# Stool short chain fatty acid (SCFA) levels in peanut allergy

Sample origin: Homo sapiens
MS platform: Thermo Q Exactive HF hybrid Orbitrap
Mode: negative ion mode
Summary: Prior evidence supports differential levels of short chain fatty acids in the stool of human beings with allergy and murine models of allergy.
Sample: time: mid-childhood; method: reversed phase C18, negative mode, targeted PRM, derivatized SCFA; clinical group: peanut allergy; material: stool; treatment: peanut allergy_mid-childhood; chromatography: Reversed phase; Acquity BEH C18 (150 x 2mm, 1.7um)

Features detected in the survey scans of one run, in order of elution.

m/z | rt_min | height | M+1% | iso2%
229.874 | 10.35 | 9.3e3 | - | -
421.172 | 10.35 | 8.7e3 | - | -
214.994 | 10.35 | 8.6e3 | - | -
185.003 | 10.35 | 7.9e3 | - | -
419.017 | 10.35 | 7.8e3 | - | -
151.039 | 10.35 | 7.4e3 | - | -
242.176 | 10.35 | 7.3e3 | - | -
215.051 | 10.36 | 3.1e4 | - | -
241.892 | 10.36 | 9.7e3 | - | -
174.998 | 10.36 | 9.2e3 | - | -
403.041 | 10.36 | 7.4e3 | - | -
375.029 | 10.36 | 7.0e3 | - | -
398.990 | 10.36 | 1.0e4 | - | -
261.189 | 10.36 | 9.8e3 | - | -
261.919 | 10.36 | 8.1e3 | - | -
174.915 | 10.36 | 7.7e3 | - | -
212.997 | 10.37 | 1.1e4 | - | -
152.996 | 10.37 | 9.9e3 | - | -
185.027 | 10.37 | 7.2e3 | - | -
346.998 | 10.37 | 6.5e3 | - | -
173.118 | 10.37 | 1.7e4 | - | -
242.990 | 10.37 | 8.5e3 | - | -
379.005 | 10.37 | 8.1e3 | - | -
360.994 | 10.37 | 7.8e3 | - | -
193.926 | 10.37 | 7.6e3 | - | -
286.993 | 10.37 | 7.5e3 | - | -
327.181 | 10.37 | 6.5e3 | - | -
365.045 | 10.38 | 1.1e4 | - | -
356.980 | 10.38 | 1.0e4 | - | -
329.023 | 10.38 | 8.6e3 | - | -
361.050 | 10.38 | 7.8e3 | - | -
286.976 | 10.38 | 1.8e4 | - | -
457.032 | 10.38 | 9.3e3 | - | -
215.014 | 10.38 | 7.6e3 | - | -
239.015 | 10.39 | 9.8e3 | - | -
232.935 | 10.39 | 9.2e3 | - | -
379.081 | 10.39 | 9.2e3 | - | -
188.887 | 10.39 | 8.6e3 | - | -
230.988 | 10.39 | 8.6e3 | - | -
293.003 | 10.39 | 1.1e4 | - | -
204.989 | 10.39 | 8.3e3 | - | -
260.980 | 10.39 | 7.9e3 | - | -
174.926 | 10.39 | 7.3e3 | - | -
311.014 | 10.39 | 3.0e4 | - | -
199.134 | 10.39 | 1.8e4 | - | -
424.011 | 10.39 | 9.3e3 | - | -
367.060 | 10.39 | 8.9e3 | - | -
186.998 | 10.39 | 8.6e3 | - | -
327.028 | 10.39 | 6.7e3 | - | -
217.144 | 10.40 | 2.7e4 | - | -
224.996 | 10.40 | 1.1e4 | - | -
187.038 | 10.40 | 6.2e3 | - | -
249.000 | 10.40 | 9.7e3 | - | -
409.031 | 10.40 | 9.4e3 | - | -
396.892 | 10.40 | 8.4e3 | - | -
279.027 | 10.40 | 7.8e3 | - | -
281.042 | 10.40 | 7.3e3 | - | -
180.899 | 10.40 | 7.1e3 | - | -
159.981 | 10.40 | 6.9e3 | - | -
235.990 | 10.41 | 1.7e4 | - | -
306.987 | 10.41 | 1.2e4 | - | -
273.919 | 10.41 | 1.0e4 | - | -
299.012 | 10.41 | 8.6e3 | - | -
459.028 | 10.41 | 8.5e3 | - | -
425.006 | 10.41 | 7.7e3 | - | -
329.005 | 10.41 | 8.4e3 | - | -
375.879 | 10.41 | 7.9e3 | - | -
375.029 | 10.42 | 8.9e3 | - | -
257.026 | 10.42 | 7.9e3 | - | -
235.098 | 10.42 | 3.2e4 | - | -
322.978 | 10.42 | 1.2e4 | - | -
227.011 | 10.42 | 9.7e3 | - | -
229.901 | 10.42 | 8.3e3 | - | -
468.994 | 10.42 | 7.6e3 | - | -
159.893 | 10.42 | 6.8e3 | - | -
160.892 | 10.42 | 9.1e3 | - | -
169.008 | 10.42 | 8.5e3 | - | -
315.834 | 10.43 | 1.1e4 | - | -
211.019 | 10.43 | 9.5e3 | - | -
205.087 | 10.43 | 9.1e3 | - | -
312.990 | 10.44 | 8.7e3 | - | -
153.868 | 10.44 | 8.3e3 | - | -
361.050 | 10.44 | 7.6e3 | - | -
292.011 | 10.44 | 6.8e3 | - | -
235.862 | 10.45 | 1.8e4 | - | -
207.005 | 10.45 | 1.1e4 | - | -
187.888 | 10.45 | 8.9e3 | - | -
379.005 | 10.45 | 9.3e3 | - | -
213.104 | 10.45 | 8.4e3 | - | -
267.909 | 10.45 | 7.6e3 | - | -
174.914 | 10.45 | 7.3e3 | - | -
417.038 | 10.46 | 9.6e3 | - | -
185.027 | 10.46 | 9.0e3 | - | -
188.887 | 10.46 | 7.5e3 | - | -
287.906 | 10.46 | 6.8e3 | - | -
447.009 | 10.46 | 8.4e3 | - | -
221.082 | 10.46 | 8.1e3 | - | -
312.973 | 10.47 | 1.0e4 | - | -
327.028 | 10.47 | 9.1e3 | - | -
203.014 | 10.47 | 8.9e3 | - | -
